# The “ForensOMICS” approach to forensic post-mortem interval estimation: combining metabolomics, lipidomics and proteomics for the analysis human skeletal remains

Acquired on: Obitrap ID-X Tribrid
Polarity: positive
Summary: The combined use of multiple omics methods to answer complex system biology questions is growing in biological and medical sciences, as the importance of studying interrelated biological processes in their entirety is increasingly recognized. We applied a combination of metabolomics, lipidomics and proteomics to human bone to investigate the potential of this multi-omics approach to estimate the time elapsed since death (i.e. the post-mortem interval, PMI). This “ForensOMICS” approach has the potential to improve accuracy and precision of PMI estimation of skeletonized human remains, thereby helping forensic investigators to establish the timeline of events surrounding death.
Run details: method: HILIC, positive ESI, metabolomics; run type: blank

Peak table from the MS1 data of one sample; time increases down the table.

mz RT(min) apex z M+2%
626.397 1.19 4.5e4 - -
223.117 1.19 3.0e4 - -
656.400 1.19 3.0e4 - -
402.233 1.19 2.8e4 - -
453.785 1.20 3.3e4 - -
492.816 1.20 3.1e4 - -
138.066 1.20 2.9e4 - -
469.800 1.20 2.5e4 - -
453.416 1.21 3.9e4 - -
950.725 1.21 3.4e4 - -
158.964 1.22 2.6e4 - -
700.426 1.23 3.3e4 - -
440.322 1.23 3.3e4 - -
626.062 1.24 7.0e4 - -
749.538 1.24 3.1e4 - -
886.050 1.24 3.1e4 - -
347.280 1.24 2.6e4 - -
371.299 1.24 2.5e4 - -
640.738 1.25 7.8e4 - -
757.035 1.25 6.5e4 - -
945.651 1.25 4.4e4 - -
680.806 1.25 4.4e4 - -
401.764 1.25 4.2e4 - -
525.042 1.25 3.8e4 - -
392.749 1.25 3.5e4 - -
319.284 1.25 3.4e4 - -
924.641 1.25 3.1e4 - -
849.517 1.25 2.9e4 - -
395.364 1.25 2.6e4 - -
562.343 1.25 2.6e4 - -
610.389 1.25 2.3e4 - -
534.720 1.26 3.2e4 - -
489.816 1.27 3.2e4 - -
754.474 1.28 6.1e4 - -
303.883 1.28 6.1e4 - -
512.822 1.28 5.5e4 2 -
608.097 1.28 3.5e4 - -
705.513 1.28 2.9e4 - -
227.127 1.28 2.8e4 - -
217.105 1.29 6.9e4 - -
710.494 1.29 4.1e4 - -
885.549 1.29 4.1e4 - -
661.486 1.29 3.4e4 - -
657.533 1.29 2.8e4 - -
994.751 1.29 2.7e4 - -
156.138 1.29 2.3e4 - -
328.232 1.30 2.7e4 - -
613.507 1.30 2.5e4 - -
644.458 1.30 2.4e4 - -
201.240 1.31 4.1e4 - -
415.254 1.31 3.7e4 - -
170.096 1.31 2.8e4 - -
277.128 1.31 2.6e4 - -
617.460 1.31 2.3e4 - -
655.414 1.34 6.3e4 - -
888.110 1.34 5.7e4 - -
820.511 1.34 5.7e4 - -
423.777 1.34 4.4e4 - -
784.489 1.34 3.7e4 - -
230.247 1.34 3.5e4 - -
177.112 1.34 3.3e4 - -
125.107 1.34 3.3e4 - -
536.904 1.34 3.2e4 - -
641.777 1.34 3.1e4 - -
240.180 1.34 3.1e4 - -
587.366 1.34 3.0e4 - -
142.938 1.34 2.8e4 - -
139.015 1.34 2.8e4 - -
556.356 1.34 2.7e4 - -
866.599 1.34 2.6e4 - -
256.263 1.34 2.5e4 - -
614.448 1.34 2.3e4 - -
319.284 1.35 3.4e4 - -
450.415 1.35 2.3e4 - -
600.383 1.36 5.0e4 - -
364.342 1.36 3.9e4 - -
702.501 1.36 2.9e4 - -
469.799 1.38 4.2e4 - -
628.383 1.38 3.3e4 - -
639.473 1.38 3.3e4 - -
478.312 1.38 2.3e4 - -
886.051 1.39 2.9e4 - -
289.237 1.40 4.0e4 - -
145.985 1.40 3.0e4 - -
549.062 1.41 9.3e4 - -
514.390 1.42 7.4e4 - -
688.484 1.42 6.1e4 - -
680.806 1.42 5.4e4 - -
453.785 1.42 4.6e4 - -
859.103 1.42 4.3e4 - -
600.468 1.42 4.2e4 - -
844.585 1.42 3.9e4 - -
727.527 1.42 3.8e4 - -
370.736 1.42 3.6e4 - -
683.499 1.42 3.3e4 - -
519.711 1.42 3.1e4 - -
298.186 1.42 2.8e4 - -
657.533 1.42 2.7e4 - -
908.555 1.42 2.7e4 - -
525.042 1.43 3.4e4 - -
